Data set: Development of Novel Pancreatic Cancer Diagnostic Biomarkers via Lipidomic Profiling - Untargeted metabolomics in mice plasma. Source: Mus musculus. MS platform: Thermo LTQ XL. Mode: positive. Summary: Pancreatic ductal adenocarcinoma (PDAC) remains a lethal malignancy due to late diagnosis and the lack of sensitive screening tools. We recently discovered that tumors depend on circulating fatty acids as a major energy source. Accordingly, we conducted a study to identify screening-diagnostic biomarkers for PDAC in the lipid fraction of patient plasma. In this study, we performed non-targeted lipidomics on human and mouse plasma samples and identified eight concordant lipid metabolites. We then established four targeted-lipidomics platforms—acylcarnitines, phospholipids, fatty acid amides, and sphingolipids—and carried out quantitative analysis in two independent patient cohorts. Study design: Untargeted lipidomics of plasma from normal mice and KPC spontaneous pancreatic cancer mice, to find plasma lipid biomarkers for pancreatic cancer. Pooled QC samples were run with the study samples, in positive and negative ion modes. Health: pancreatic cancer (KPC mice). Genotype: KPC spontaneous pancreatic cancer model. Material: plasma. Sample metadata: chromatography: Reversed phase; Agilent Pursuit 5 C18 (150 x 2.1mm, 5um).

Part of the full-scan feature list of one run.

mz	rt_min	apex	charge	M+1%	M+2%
256.262	4.79	1.1e8	1	19	-
377.297	4.84	2.7e6	-	-	-
336.325	4.84	1.4e6	-	-	-
311.304	4.85	5.0e7	1	22	-
365.312	4.85	5.2e6	-	-	-
268.299	4.85	2.6e6	-	-	-
301.140	4.90	1.7e6	-	-	-
244.262	4.90	1.0e6	-	-	-
419.306	4.93	2.8e6	-	-	-
326.340	4.96	9.1e6	1	21	-
445.118	4.99	1.4e6	-	-	-
282.278	4.99	1.3e6	-	-	-
280.262	4.99	1.2e6	-	-	-
462.144	4.99	1.2e6	-	-	-
179.063	5.01	3.0e6	-	-	-
270.278	5.04	9.4e6	1	16	-
298.309	5.05	2.5e7	1	20	-
320.291	5.05	1.2e6	-	-	-
312.325	5.07	1.7e6	-	-	-
340.356	5.07	8.2e5	-	-	-
505.343	5.09	1.4e6	-	-	-
457.339	5.16	5.0e6	-	-	-
435.358	5.17	4.4e7	1	28	-
323.233	5.17	4.4e6	-	-	-
98.984	5.17	2.8e6	-	-	-
211.108	5.17	1.9e6	-	-	-
675.674	5.17	1.4e6	-	-	-
338.340	5.18	4.7e7	1	23	-
360.322	5.18	8.5e6	1	22	-
407.384	5.18	8.4e6	1	23	-
366.321	5.25	3.1e6	-	-	-
340.355	5.26	9.3e6	1	22	-
284.293	5.29	8.3e7	1	20	2
149.023	5.29	1.6e6	-	-	-
391.283	5.30	1.9e6	-	-	-
421.323	5.31	5.1e6	-	-	-
405.328	5.33	2.9e6	-	-	-
279.158	5.33	2.2e6	-	-	-
259.189	5.33	1.7e6	-	-	-
298.309	5.36	2.5e6	-	-	-
536.163	5.37	1.1e6	-	-	-
419.344	5.37	1.0e6	-	-	-
425.360	5.54	5.5e7	1	29	4
447.342	5.54	1.5e7	1	28	-
400.340	5.54	1.4e6	-	-	-
308.293	5.55	2.4e6	-	-	-
127.147	5.56	9.2e5	-	-	-
242.283	5.59	5.3e6	-	-	-
281.210	5.60	4.1e6	-	-	-
313.236	5.60	1.7e6	-	-	-
155.069	5.60	1.4e6	-	-	-
341.267	5.60	9.8e5	-	-	-
463.317	5.62	3.0e6	-	-	-
682.631	5.64	2.6e6	1	49	-
340.356	5.68	1.1e6	-	-	-
366.371	5.69	9.9e5	-	-	-
155.069	5.72	9.8e5	-	-	-
281.205	5.73	2.2e6	-	-	-
281.171	5.75	9.4e5	-	-	-
259.189	5.79	1.4e6	-	-	-
391.282	5.79	9.3e5	-	-	-
258.278	5.81	4.7e7	1	18	-
301.140	5.81	2.1e6	-	-	-
149.023	5.82	1.3e6	-	-	-
322.309	5.82	8.1e5	-	-	-
442.352	5.84	6.3e6	1	26	-
312.325	5.87	1.8e6	-	-	-
426.355	5.87	8.5e5	-	-	-
284.293	6.04	5.5e5	-	-	-
157.083	6.05	6.4e5	-	-	-
209.051	6.05	5.3e5	-	-	-
392.371	6.08	4.6e5	-	-	-
79.075	6.13	8.5e5	-	-	-
368.350	6.13	7.0e5	-	-	-
135.101	6.13	5.3e5	-	-	-
757.554	6.13	4.7e5	-	-	-
195.035	6.14	4.3e5	-	-	-
806.566	6.18	4.8e5	-	-	-
424.449	6.20	9.8e5	-	-	-
782.566	6.29	2.2e6	1	46	-
104.106	6.31	1.2e6	-	-	-
920.721	6.31	7.7e5	1	63	-
756.549	6.32	1.1e6	1	45	-
663.450	6.32	7.4e6	1	46	10
145.781	6.33	6.0e5	-	-	-
703.571	6.34	5.3e6	1	38	-
685.432	6.34	8.7e5	-	-	-
806.565	6.38	2.3e6	1	51	-
379.352	6.40	7.2e6	1	24	-
145.787	6.46	2.6e5	-	-	-
179.063	6.47	2.4e5	-	-	-
782.566	6.53	2.1e6	1	47	13
145.782	6.53	1.9e5	-	-	-
115.190	6.54	2.2e5	-	-	-
808.581	6.57	3.9e5	1	54	-
760.571	6.64	3.0e5	-	-	-
256.262	6.79	2.3e5	-	-	-
149.022	6.81	2.1e5	-	-	-
115.188	6.83	3.3e5	-	-	-
145.785	6.83	2.7e5	-	-	-
